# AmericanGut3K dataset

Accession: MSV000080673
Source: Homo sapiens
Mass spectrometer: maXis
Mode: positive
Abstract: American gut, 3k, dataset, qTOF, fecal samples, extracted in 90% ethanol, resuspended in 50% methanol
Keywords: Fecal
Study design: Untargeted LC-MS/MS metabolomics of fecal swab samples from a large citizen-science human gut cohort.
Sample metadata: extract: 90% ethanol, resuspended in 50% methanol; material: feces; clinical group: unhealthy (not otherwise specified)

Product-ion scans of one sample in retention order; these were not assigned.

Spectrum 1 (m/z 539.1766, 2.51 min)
186.084 98
193.095 84
200.095 78
202.044 78
261.935 64
289.077 78
295.158 87
338.136 64
371.229 76
393.213 81
400.763 67
416.194 81
419.212 104
427.147 70
437.222 112
439.255 92
441.235 64
444.256 67
447.885 67
523.226 76
536.933 81
539.173 999

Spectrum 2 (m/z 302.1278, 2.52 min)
113.057 188
115.957 232
156.039 224
166.951 166
176.936 138
183.005 145
184.983 239
198.086 203
207.048 116
208.078 188
222.026 203
227.069 210
238.864 159
239.089 145
254.882 195
257.042 138
283.164 152
298.890 159
300.136 217
302.132 999

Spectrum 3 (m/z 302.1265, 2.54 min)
133.082 999
133.099 530
174.945 387
200.931 408
215.088 673
218.957 530
219.087 795
252.121 652
255.061 347
266.910 449
269.170 387
278.872 326
283.118 469
283.184 347
285.069 428
300.110 489

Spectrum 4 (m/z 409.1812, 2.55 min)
407.187 999
409.183 707

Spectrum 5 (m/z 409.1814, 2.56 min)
349.192 30
407.188 743
409.183 999

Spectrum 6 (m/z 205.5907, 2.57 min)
100.991 96
102.985 115
126.042 127
135.046 85
136.117 104
139.047 111
143.002 100
145.015 376
158.959 115
161.069 342
162.066 111
163.024 173
165.020 111
171.028 100
176.031 88
176.054 77
177.840 115
183.001 73
183.078 999
189.043 484
191.050 158
196.081 134

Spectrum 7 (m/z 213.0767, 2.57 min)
90.945 104
117.039 139
126.039 95
134.953 95
134.971 92
139.052 250
145.019 76
145.044 142
147.040 70
149.961 76
159.033 60
167.006 104
168.107 89
178.998 57
182.052 51
185.126 95
186.932 63
195.123 76
197.112 92
205.016 51
207.019 89
213.076 999

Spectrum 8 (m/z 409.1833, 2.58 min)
349.182 106
407.188 999
409.186 145

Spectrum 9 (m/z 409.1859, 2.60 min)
349.181 108
407.188 999
409.189 75

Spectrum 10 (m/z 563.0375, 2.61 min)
293.012 999
294.010 117
295.008 109
311.022 40
481.262 151

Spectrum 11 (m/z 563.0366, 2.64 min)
99.080 62
159.114 67
160.121 97
234.973 87
293.010 999
293.952 70
294.012 192
295.007 115
296.009 112
308.976 62
326.989 72
386.474 82
415.256 60
416.252 60
417.261 60
421.098 85
427.987 60
481.265 172
482.272 82
510.067 72
549.258 100
549.293 72

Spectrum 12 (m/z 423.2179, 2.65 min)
305.154 56
363.159 87
364.164 73
421.168 999
423.213 134
